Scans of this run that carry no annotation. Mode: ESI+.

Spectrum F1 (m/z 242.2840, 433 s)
- 242.285  999
- 205.150  79

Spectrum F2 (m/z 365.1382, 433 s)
- 365.137  999
- 345.218  183
- 228.115  144
- 363.267  134
- 209.120  129
- 363.217  123
- 107.085  119
- 288.244  119
- 127.113  102
- 251.096  97
- 259.190  97
- 263.076  95
- 304.272  93
- 234.986  91
- 303.204  89
- 111.076  88
- 220.015  82
- 363.179  71
- 327.232  56

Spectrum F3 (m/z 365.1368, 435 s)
- 365.136  999
- 169.123  148
- 260.250  110
- 125.095  96
- 327.242  90
- 243.100  87
- 151.101  86
- 109.100  84
- 205.117  77
- 119.087  75
- 363.213  75
- 322.177  68
- 363.272  68
- 234.987  66
- 317.253  64
- 259.241  62
- 347.287  62
- 305.248  61
- 223.090  55
- 363.139  55
- 363.170  52
- 340.343  51

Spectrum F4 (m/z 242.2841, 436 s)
- 242.282  999
- 242.247  201
- 241.182  188
- 242.103  184
- 241.068  167

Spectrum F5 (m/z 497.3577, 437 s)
- 497.356  999
- 495.328  276
- 283.173  162
- 109.100  98
- 461.351  98
- 99.044  96
- 95.083  89
- 195.138  80
- 223.102  80
- 199.136  75
- 355.294  75
- 459.341  75
- 149.135  69
- 480.375  69
- 313.265  66
- 227.183  60
- 139.108  59
- 481.353  59
- 186.102  57
- 442.314  54
- 175.147  53
- 355.255  53

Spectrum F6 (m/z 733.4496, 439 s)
- 733.451  999
- 731.446  327
- 731.482  211
- 730.457  161
- 227.133  160
- 545.358  154
- 209.075  113
- 228.127  105
- 437.318  89
- 319.226  85
- 437.209  85
- 464.322  82
- 405.217  76
- 215.181  73
- 267.202  71
- 729.476  71
- 167.146  70
- 191.151  70
- 553.397  70
- 439.354  69
- 617.373  68
- 453.297  67

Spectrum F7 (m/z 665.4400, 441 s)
- 665.436  999
- 663.428  245
- 227.126  175
- 662.434  128
- 663.470  126
- 507.365  81
- 645.433  67
- 493.321  62
- 267.160  62
- 365.230  61
- 648.471  60
- 175.095  56
- 253.137  52
- 225.172  52
- 224.139  51
- 264.156  51
- 375.226  51
- 485.327  51
- 647.439  51
- 475.313  49
- 281.193  49
- 177.161  48

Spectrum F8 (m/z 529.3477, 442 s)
- 529.351  999
- 319.235  198
- 191.179  152
- 527.338  146
- 214.161  108
- 377.238  102
- 420.295  98
- 161.131  96
- 233.109  96
- 201.159  94
- 470.376  84
- 235.125  82
- 159.121  81
- 241.200  81
- 243.212  81
- 125.055  79
- 313.221  78
- 509.346  74
- 511.382  74
- 289.213  72
- 279.196  70
- 156.102  69

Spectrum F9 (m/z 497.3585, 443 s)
- 497.358  999
- 495.347  321
- 247.172  277
- 97.103  228
- 81.069  193
- 223.100  189
- 227.127  181
- 283.203  162
- 209.014  146
- 407.364  146
- 195.103  140
- 322.284  140
- 319.257  136
- 151.117  132
- 133.101  130
- 155.106  130
- 239.120  129
- 357.241  129
- 157.114  123
- 479.308  123
- 481.387  123
- 235.100  121

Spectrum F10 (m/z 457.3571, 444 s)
- 439.354  999
- 396.368  685
- 441.371  671
- 138.104  657
- 275.272  600
- 439.315  571
- 108.082  564
- 423.350  535
- 455.333  514
- 127.071  493
- 155.098  493
- 121.067  478
- 147.121  478
- 193.158  478
- 231.171  478
- 227.129  471
- 309.286  471
- 153.092  464
- 199.101  464
- 97.062  457
- 207.175  457
- 455.190  457

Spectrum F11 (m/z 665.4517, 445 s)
- 663.426  999
- 663.472  487
- 227.129  297
- 311.299  246
- 415.359  219
- 337.104  213
- 369.222  205
- 309.279  201
- 275.162  184
- 173.094  180
- 211.145  178
- 207.138  172
- 217.163  166
- 649.500  166
- 662.467  166
- 149.100  164
- 277.198  164
- 366.235  164
- 493.385  164
- 376.319  160
- 127.079  158
- 226.153  158

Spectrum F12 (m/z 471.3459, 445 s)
- 453.346  999
- 469.326  519
- 438.352  436
- 191.179  406
- 161.133  388
- 97.064  362
- 432.390  345
- 454.335  345
- 455.342  336
- 469.371  336
- 468.454  331
- 281.188  327
- 412.325  327
- 121.068  323
- 191.113  318
- 215.135  318
- 217.101  318
- 179.103  314
- 197.129  297
- 433.345  297
- 114.057  292
- 163.111  288

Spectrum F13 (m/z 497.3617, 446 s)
- 497.360  999
- 495.346  288
- 247.173  215
- 193.123  183
- 245.135  155
- 277.220  149
- 377.311  148
- 227.128  143
- 171.113  131
- 165.093  128
- 311.250  122
- 209.121  121
- 240.186  121
- 203.182  118
- 155.100  109
- 170.121  108
- 105.067  105
- 127.112  103
- 143.149  100
- 243.129  99
- 441.225  97
- 456.349  96

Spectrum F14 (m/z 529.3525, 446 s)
- 529.351  999
- 177.090  406
- 233.119  315
- 319.229  274
- 431.295  233
- 527.373  221
- 109.103  196
- 227.117  194
- 195.095  185
- 314.219  182
- 121.099  176
- 495.378  173
- 195.141  160
- 527.323  160
- 131.088  153
- 191.137  153
- 161.057  150
- 378.238  139
- 411.178  137
- 137.079  135
- 283.260  130
- 451.339  130

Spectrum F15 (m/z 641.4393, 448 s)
- 639.442  999
- 453.334  662
- 625.446  404
- 623.417  402
- 227.131  370
- 433.299  364
- 624.444  308
- 638.446  308
- 435.322  297
- 387.215  289
- 281.189  287
- 437.337  287
- 243.137  284
- 183.103  273
- 159.124  268
- 471.406  260
- 223.152  257
- 467.340  249
- 125.102  238
- 275.207  233
- 457.264  233
- 177.129  228

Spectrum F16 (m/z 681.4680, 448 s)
- 679.453  999
- 227.130  540
- 365.139  305
- 395.263  292
- 507.366  268
- 213.106  258
- 260.245  233
- 159.116  228
- 443.242  228
- 493.347  214
- 320.184  201
- 661.402  194
- 95.050  192
- 265.143  189
- 236.161  184
- 285.181  184
- 377.173  184
- 194.091  182
- 235.214  182
- 399.242  182
- 491.330  182
- 165.092  179

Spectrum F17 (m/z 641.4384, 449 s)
- 641.441  999
- 639.468  928
- 639.430  860
- 453.342  670
- 451.318  506
- 345.216  397
- 159.081  351
- 185.086  344
- 195.113  329
- 452.335  329
- 455.346  321
- 638.427  299
- 137.132  291
- 456.386  260
- 315.165  253
- 265.163  250
- 189.111  238
- 295.207  235
- 454.339  230
- 343.191  228
- 385.271  223
- 217.190  220

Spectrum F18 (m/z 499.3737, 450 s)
- 497.355  999
- 499.371  747
- 244.147  382
- 482.389  360
- 145.104  272
- 199.149  257
- 497.269  247
- 479.382  216
- 177.169  201
- 448.352  201
- 245.158  191
- 259.204  189
- 193.123  184
- 235.168  181
- 227.131  171
- 279.228  171
- 325.124  171
- 93.070  166
- 277.223  164
- 182.089  161
- 287.278  161
- 441.212  156

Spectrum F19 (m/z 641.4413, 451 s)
- 639.448  999
- 639.412  432
- 438.340  429
- 183.121  413
- 435.328  410
- 419.328  359
- 623.422  353
- 383.264  350
- 440.341  309
- 624.441  284
- 251.178  271
- 171.117  265
- 387.138  261
- 185.074  255
- 433.341  255
- 435.378  255
- 193.120  252
- 249.184  246
- 160.122  236
- 109.066  230
- 319.158  230
- 245.163  227

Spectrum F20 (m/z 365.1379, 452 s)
- 365.134  999
- 113.059  146
- 223.166  128
- 363.268  128
- 256.194  126
- 363.291  111
- 289.289  107
- 110.104  100
- 307.306  100
- 339.133  98
- 253.185  87
- 272.227  81
- 331.181  50
- 363.192  50
- 295.109  44
- 347.877  39
- 137.090  37
- 305.264  28

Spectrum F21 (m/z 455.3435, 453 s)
- 455.341  999
- 453.336  690
- 167.109  356
- 440.327  334
- 191.174  284
- 179.105  264
- 95.047  256
- 111.077  234
- 87.045  223
- 327.148  223
- 109.099  217
- 193.122  217
- 97.066  206
- 230.157  200
- 227.173  195
- 437.336  186
- 171.103  178
- 285.145  178
- 438.336  178
- 315.237  164
- 327.177  161
- 207.112  159

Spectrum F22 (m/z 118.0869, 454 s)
- 118.087  999
- 117.073  120

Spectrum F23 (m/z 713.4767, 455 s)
- 713.482  999
- 695.452  938
- 227.127  803
- 710.465  616
- 696.478  612
- 711.424  595
- 401.236  567
- 525.379  530
- 415.234  498
- 693.485  485
- 343.190  412
- 268.179  383
- 297.254  363
- 135.116  359
- 245.135  342
- 171.066  339
- 381.229  339
- 259.167  326
- 675.484  326
- 223.070  322
- 203.186  310
- 532.490  310

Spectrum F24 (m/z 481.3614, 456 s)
- 481.365  999
- 147.117  229
- 167.107  192
- 157.104  176
- 178.090  170
- 99.047  166
- 135.117  164
- 188.154  164
- 283.148  164
- 207.099  158
- 109.061  154
- 479.275  151
- 179.184  147
- 127.073  139
- 223.132  139
- 311.217  139
- 153.087  135
- 162.098  133
- 432.345  133
- 465.378  133
- 109.099  129
- 415.370  129

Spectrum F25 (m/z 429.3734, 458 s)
- 429.378  999
- 393.359  279
- 411.356  267
- 157.102  197
- 111.078  168
- 427.359  154
- 321.320  150
- 385.310  143
- 219.234  142
- 387.241  139
- 293.184  134
- 179.175  119
- 427.321  116
- 201.161  111
- 355.299  103
- 319.225  100
- 211.150  99
- 307.150  99
- 194.089  94
- 359.285  94
- 156.140  89
- 267.163  88

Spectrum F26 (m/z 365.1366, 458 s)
- 365.135  999
- 363.262  70
- 175.096  69
- 329.180  53
- 225.057  44
- 251.107  44
- 307.181  41
- 346.242  39
- 257.229  37
- 349.196  37
- 349.313  36
- 307.265  32
- 291.236  27
- 331.181  24

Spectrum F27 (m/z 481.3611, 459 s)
- 481.364  999
- 479.346  115
- 207.099  80
- 325.277  65
- 225.114  63
- 109.105  42
- 139.109  39
- 465.350  38
- 105.067  36
- 463.347  35
- 462.348  34
- 239.233  32
- 191.185  29
- 223.134  29
- 211.139  28
- 247.098  28
- 295.185  28
- 183.064  27
- 478.355  27
- 434.260  26
- 165.096  25
- 175.139  25

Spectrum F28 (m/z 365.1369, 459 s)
- 365.138  999
- 363.215  117
- 274.189  85
- 331.220  70
- 239.238  63
- 345.180  59
- 118.086  57
- 181.124  54
- 203.138  53
- 251.095  50
- 297.183  43
- 226.107  41
- 363.289  40
- 324.364  39
- 287.271  34
- 347.124  27
- 345.151  21

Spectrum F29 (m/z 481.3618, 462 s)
- 481.359  999
- 397.303  259
- 329.240  192
- 313.273  181
- 177.092  173
- 293.273  154
- 307.173  137
- 149.134  134
- 207.099  134
- 479.361  134
- 195.099  122
- 313.309  120
- 152.085  116
- 110.105  114
- 111.082  112
- 229.152  112
- 445.273  110
- 173.154  103
- 256.240  103
- 137.129  97
- 257.144  97
- 352.277  97

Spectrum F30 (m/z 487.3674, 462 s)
- 469.356  999
- 213.109  506
- 313.272  440
- 231.127  343
- 470.360  229
- 111.079  179
- 175.096  150
- 239.242  146
- 468.383  111
- 97.066  108
- 166.074  103
- 301.212  94
- 467.360  94
- 189.170  90
- 471.368  85
- 315.182  81
- 179.063  78
- 241.140  77
- 249.144  73
- 349.315  72
- 139.077  70
- 369.229  70

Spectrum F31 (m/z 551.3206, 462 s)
- 371.097  999
- 549.372  652
- 123.044  622
- 223.063  531
- 409.264  521
- 548.386  463
- 535.389  454
- 549.406  439
- 211.096  396
- 321.249  391
- 109.097  372
- 115.073  367
- 249.194  352
- 326.264  343
- 135.118  328
- 413.341  328
- 515.433  328
- 519.355  328
- 209.149  314
- 237.135  314
- 287.164  309
- 224.131  299

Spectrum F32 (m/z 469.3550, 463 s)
- 469.353  999
- 467.341  424
- 195.102  358
- 187.088  294
- 433.384  223
- 107.081  206
- 213.177  201
- 165.159  189
- 221.151  186
- 225.163  179
- 280.172  179
- 453.345  179
- 160.088  176
- 299.262  176
- 425.348  176
- 115.058  174
- 121.096  171
- 175.071  162
- 249.108  162
- 235.166  152
- 122.064  142
- 97.100  140

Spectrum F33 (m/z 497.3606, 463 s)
- 497.355  999
- 495.360  800
- 143.070  116
- 481.391  98
- 481.355  89
- 159.117  87
- 241.204  86
- 321.320  78
- 495.565  77
- 137.027  76
- 167.106  72
- 243.114  72
- 193.189  70
- 207.069  68
- 127.078  67
- 189.098  67
- 95.082  66
- 206.089  66
- 111.077  62
- 313.278  62
- 213.111  61
- 167.067  59

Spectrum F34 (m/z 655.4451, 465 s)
- 653.432  999
- 655.452  907
- 227.124  572
- 213.114  510
- 295.224  462
- 652.435  454
- 638.435  330
- 416.247  308
- 299.195  302
- 193.125  265
- 415.229  257
- 620.442  257
- 637.424  257
- 387.248  254
- 463.353  254
- 164.163  238
- 397.233  232
- 469.340  230
- 271.171  227
- 121.099  224
- 137.097  224
- 433.351  224

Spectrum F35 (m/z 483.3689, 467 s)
- 483.374  999
- 481.365  451
- 227.129  106
- 189.113  71
- 97.100  50
- 171.103  47
- 109.100  39
- 159.118  37
- 107.086  36
- 191.178  34
- 126.134  33
- 481.255  32
- 190.118  32
- 245.137  32
- 111.122  31
- 158.116  31
- 136.120  30
- 239.238  29
- 301.245  27
- 153.089  27
- 467.389  26
- 246.139  26

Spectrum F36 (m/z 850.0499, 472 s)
- 808.004  999
- 850.050  413
- 847.557  245
- 809.006  235
- 675.975  155
- 277.221  150
- 543.964  144
- 333.204  133
- 147.119  123
- 313.267  115
- 145.067  108
- 649.419  108
- 198.001  107
- 158.066  106
- 491.334  105
- 227.129  98
- 431.943  98
- 171.127  92
- 377.195  89
- 577.468  87
- 171.102  86
- 252.128  86

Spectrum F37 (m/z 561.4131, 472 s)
- 559.402  999
- 183.095  571
- 289.151  497
- 233.118  476
- 559.372  411
- 163.110  402
- 165.084  320
- 207.135  316
- 501.359  311
- 227.132  303
- 111.116  298
- 171.115  290
- 195.113  290
- 387.124  285
- 123.111  281
- 421.235  272
- 155.108  268
- 293.222  264
- 179.072  259
- 235.125  259
- 193.126  251
- 305.140  251

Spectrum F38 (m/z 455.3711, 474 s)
- 455.369  999
- 125.096  162
- 417.342  157
- 95.085  151
- 231.208  124
- 187.103  122
- 265.258  119
- 160.150  115
- 211.130  115
- 97.103  114
- 143.087  111
- 287.237  111
- 145.102  110
- 119.088  103
- 98.986  101
- 327.279  97
- 314.270  96
- 239.228  95
- 453.294  95
- 127.074  92
- 111.081  88
- 275.209  84

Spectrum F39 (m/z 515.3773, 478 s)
- 241.146  999
- 513.367  785
- 497.387  754
- 495.370  454
- 111.080  448
- 327.286  434
- 187.149  365
- 245.140  355
- 247.172  355
- 201.125  348
- 321.241  341
- 173.134  331
- 498.399  331
- 191.176  310
- 163.147  303
- 513.421  289
- 133.109  276
- 480.312  262
- 475.319  258
- 165.089  241
- 269.169  238
- 99.044  231

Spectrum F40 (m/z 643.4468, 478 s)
- 227.127  999
- 387.201  969
- 369.194  857
- 213.113  692
- 625.433  559
- 641.442  366
- 455.338  363
- 199.098  336
- 228.130  298
- 388.205  286
- 623.455  260
- 387.235  252
- 245.142  249
- 437.338  239
- 439.331  200
- 370.198  186
- 483.365  177
- 171.100  172
- 237.166  172
- 640.456  172
- 484.369  155
- 189.107  153

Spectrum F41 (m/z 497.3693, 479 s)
- 481.385  999
- 495.372  829
- 381.277  645
- 123.079  614
- 139.116  614
- 217.151  520
- 243.135  430
- 125.067  426
- 189.121  412
- 203.148  381
- 193.203  372
- 91.053  327
- 109.068  318
- 167.107  318
- 205.157  296
- 124.120  287
- 182.118  282
- 339.289  282
- 135.114  278
- 197.115  260
- 357.308  255
- 125.020  238

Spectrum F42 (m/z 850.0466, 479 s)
- 808.001  999
- 850.048  369
- 675.977  147
- 809.018  122
- 847.580  119
- 359.945  93
- 848.513  89
- 237.947  88
- 351.145  83
- 583.980  79
- 524.357  78
- 543.956  78
- 846.556  74
- 847.544  71
- 623.437  69
- 191.108  68
- 429.273  68
- 180.114  67
- 157.119  66
- 171.110  65
- 663.508  65
- 265.148  63

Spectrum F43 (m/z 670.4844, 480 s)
- 170.119  999
- 670.479  801
- 227.131  664
- 414.247  543
- 653.488  379
- 483.375  285
- 482.381  252
- 668.466  238
- 373.234  187
- 127.075  186
- 415.256  185
- 397.217  168
- 652.488  155
- 427.354  153
- 244.151  152
- 667.475  146
- 401.233  145
- 125.062  143
- 321.257  137
- 349.260  137
- 115.075  133
- 345.203  125

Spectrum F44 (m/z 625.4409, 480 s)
- 623.028  999
- 623.426  729
- 437.350  597
- 622.030  442
- 622.451  392
- 277.176  377
- 421.343  377
- 233.114  359
- 301.259  323
- 225.161  320
- 265.186  320
- 223.146  316
- 298.199  316
- 149.098  305
- 419.357  298
- 283.265  295
- 215.140  280
- 191.180  273
- 299.269  266
- 507.408  266
- 368.272  262
- 447.312  259

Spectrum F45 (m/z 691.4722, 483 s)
- 691.465  999
- 689.434  721
- 689.493  392
- 309.283  244
- 391.238  244
- 267.106  203
- 227.164  177
- 235.131  177
- 675.439  177
- 245.155  175
- 395.258  166
- 461.301  165
- 671.487  165
- 227.124  158
- 365.233  156
- 467.346  154
- 369.178  152
- 95.087  150
- 200.112  150
- 650.470  144
- 149.135  140
- 163.113  138

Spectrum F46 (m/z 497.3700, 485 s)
- 497.364  999
- 495.353  257
- 440.320  142
- 465.350  115
- 209.114  112
- 189.112  111
- 157.086  103
- 143.072  99
- 480.380  95
- 192.077  91
- 125.095  90
- 380.351  85
- 203.156  82
- 193.119  80
- 255.021  78
- 195.140  77
- 190.121  75
- 197.124  73
- 201.147  73
- 198.112  71
- 299.241  71
- 183.103  70

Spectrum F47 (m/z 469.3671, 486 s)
- 469.361  999
- 91.053  321
- 375.315  321
- 467.363  321
- 450.369  297
- 451.353  283
- 449.346  267
- 160.092  260
- 245.199  253
- 105.071  246
- 157.149  246
- 167.113  246
- 429.374  246
- 111.047  243
- 110.101  240
- 168.070  236
- 211.157  233
- 466.366  230
- 115.073  223
- 175.111  223
- 203.179  223
- 142.092  206

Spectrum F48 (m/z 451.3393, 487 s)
- 451.343  999
- 449.321  803
- 109.102  177
- 93.067  142
- 111.121  137
- 233.228  133
- 349.287  124
- 279.120  119
- 405.354  110
- 287.202  108
- 135.116  107
- 261.180  87
- 375.286  82
- 414.367  82
- 435.355  81
- 449.219  81
- 433.398  78
- 255.172  75
- 393.340  75
- 413.226  72
- 420.331  67
- 126.097  63

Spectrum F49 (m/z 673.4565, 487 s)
- 673.462  999
- 671.446  845
- 417.244  462
- 161.088  434
- 401.229  414
- 513.378  380
- 155.105  325
- 455.369  277
- 279.167  274
- 491.303  251
- 101.069  248
- 227.126  248
- 657.453  240
- 639.457  237
- 483.360  228
- 671.504  228
- 163.068  223
- 265.078  211
- 383.206  208
- 255.085  203
- 183.110  197
- 177.160  194

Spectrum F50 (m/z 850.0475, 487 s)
- 808.003  999
- 850.058  391
- 675.992  239
- 809.019  191
- 847.542  184
- 505.353  152
- 563.967  151
- 808.980  144
- 846.572  91
- 183.098  90
- 293.145  89
- 256.971  88
- 847.585  87
- 365.139  84
- 848.544  80
- 91.057  78
- 170.136  78
- 221.151  78
- 451.959  76
- 549.379  75
- 419.331  74
- 217.095  72

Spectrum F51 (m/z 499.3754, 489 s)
- 465.362  999
- 497.361  927
- 499.372  636
- 241.145  446
- 95.087  345
- 111.081  338
- 466.366  313
- 163.110  309
- 479.373  305
- 295.235  288
- 460.331  284
- 203.180  280
- 170.081  266
- 471.376  262
- 180.180  244
- 196.136  244
- 177.167  237
- 409.298  237
- 207.139  223
- 175.098  216
- 263.161  212
- 219.181  208

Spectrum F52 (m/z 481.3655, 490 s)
- 481.366  999
- 465.368  192
- 479.371  148
- 209.119  117
- 99.046  109
- 339.332  89
- 127.076  77
- 109.103  73
- 466.366  66
- 137.095  59
- 175.157  59
- 405.351  59
- 171.101  58
- 443.360  58
- 151.076  57
- 167.137  56
- 242.174  56
- 299.070  55
- 423.328  55
- 145.100  54
- 119.083  53
- 240.817  52

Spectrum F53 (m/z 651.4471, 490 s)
- 651.445  999
- 649.436  157
- 649.464  141
- 648.443  89
- 395.207  87
- 209.125  72
- 201.166  51
- 215.140  51
- 615.462  48
- 133.098  47
- 101.061  46
- 375.217  42
- 269.142  41
- 227.127  39
- 280.168  39
- 263.157  38
- 524.364  37
- 637.471  37
- 211.093  36
- 171.113  35
- 229.207  35
- 408.362  35

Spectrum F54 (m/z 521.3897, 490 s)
- 519.358  999
- 521.388  703
- 161.134  371
- 223.131  364
- 111.079  296
- 201.162  296
- 225.041  256
- 163.112  234
- 393.182  234
- 125.061  227
- 308.269  224
- 334.071  220
- 355.203  216
- 191.107  209
- 319.166  206
- 349.198  206
- 378.334  206
- 343.265  202
- 212.107  191
- 299.156  191
- 259.164  188
- 464.341  184

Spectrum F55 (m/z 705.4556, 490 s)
- 705.461  999
- 703.472  398
- 299.253  159
- 161.138  145
- 301.145  144
- 225.172  139
- 189.110  127
- 579.994  126
- 205.191  123
- 265.113  120
- 174.099  118
- 263.123  117
- 350.200  115
- 702.497  114
- 199.094  112
- 405.252  110
- 259.127  109
- 321.194  109
- 317.005  107
- 483.362  106
- 276.201  104
- 183.100  103

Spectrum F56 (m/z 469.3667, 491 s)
- 469.373  999
- 467.374  331
- 410.347  277
- 191.183  239
- 411.336  234
- 409.341  201
- 173.131  186
- 135.116  182
- 169.085  179
- 451.360  179
- 161.137  164
- 189.165  157
- 99.052  146
- 95.087  140
- 193.126  139
- 243.216  127
- 150.135  122
- 162.138  119
- 281.244  118
- 109.067  115
- 109.105  107
- 213.109  107

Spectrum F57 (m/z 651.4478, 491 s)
- 651.444  999
- 649.435  199
- 227.128  56
- 477.349  50
- 395.196  48
- 377.220  45
- 111.066  43
- 181.121  43
- 167.067  37
- 135.081  37
- 265.111  35
- 399.228  35
- 265.148  34
- 309.146  33
- 173.117  31
- 338.179  31
- 310.247  30
- 199.131  30
- 273.215  29
- 294.177  29
- 439.342  29
- 469.372  29

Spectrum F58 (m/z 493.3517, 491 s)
- 493.350  999
- 491.371  236
- 491.333  165
- 99.044  112
- 209.122  105
- 415.353  89
- 123.046  81
- 193.122  76
- 190.165  73
- 139.113  68
- 490.347  68
- 137.100  67
- 180.027  67
- 219.143  66
- 271.192  66
- 259.160  60
- 197.159  57
- 262.115  57
- 189.166  55
- 293.183  54
- 212.144  53
- 221.127  53

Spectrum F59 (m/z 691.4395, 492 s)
- 691.443  999
- 689.465  244
- 505.354  100
- 435.198  96
- 209.080  91
- 227.129  86
- 433.239  53
- 415.232  51
- 397.231  49
- 437.217  48
- 654.469  44
- 688.490  43
- 347.181  42
- 117.090  38
- 361.246  38
- 389.251  37
- 407.199  35
- 483.379  34
- 179.178  33
- 484.378  33
- 195.097  33
- 211.095  31

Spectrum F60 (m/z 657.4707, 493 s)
- 227.127  999
- 469.359  863
- 355.215  813
- 657.470  700
- 639.465  524
- 215.178  508
- 279.212  445
- 197.113  405
- 637.472  392
- 654.462  392
- 428.377  388
- 398.222  385
- 373.237  382
- 621.477  375
- 369.217  372
- 655.455  365
- 317.182  342
- 403.322  322
- 153.094  319
- 411.362  312
- 311.265  309
- 301.070  305

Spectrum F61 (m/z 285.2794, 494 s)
- 285.282  999
- 99.115  96
- 137.134  76
- 173.076  69
- 153.093  57
- 173.150  55
- 231.109  55
- 203.183  49
- 244.152  45
- 139.111  44
- 149.131  44
- 157.127  36
- 97.099  33
- 245.875  26
- 171.171  25
- 117.089  13
- 136.992  9

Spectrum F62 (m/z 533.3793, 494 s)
- 533.382  999
- 531.367  539
- 201.163  158
- 277.142  135
- 512.406  114
- 228.133  110
- 233.119  110
- 227.102  105
- 195.098  84
- 123.077  78
- 279.117  78
- 227.128  72
- 517.336  67
- 257.157  66
- 281.289  66
- 513.398  66
- 379.338  65
- 365.299  62
- 95.047  57
- 199.156  57
- 249.100  57
- 360.292  57

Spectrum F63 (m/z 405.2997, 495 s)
- 405.302  999
- 360.240  146
- 273.233  142
- 179.109  136
- 289.154  134
- 203.180  123
- 174.132  115
- 163.119  107
- 269.225  105
- 122.074  99
- 189.112  99
- 307.161  99
- 403.363  95
- 173.133  92
- 150.051  88
- 128.079  58

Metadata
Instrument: maXis
Run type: blank
Project: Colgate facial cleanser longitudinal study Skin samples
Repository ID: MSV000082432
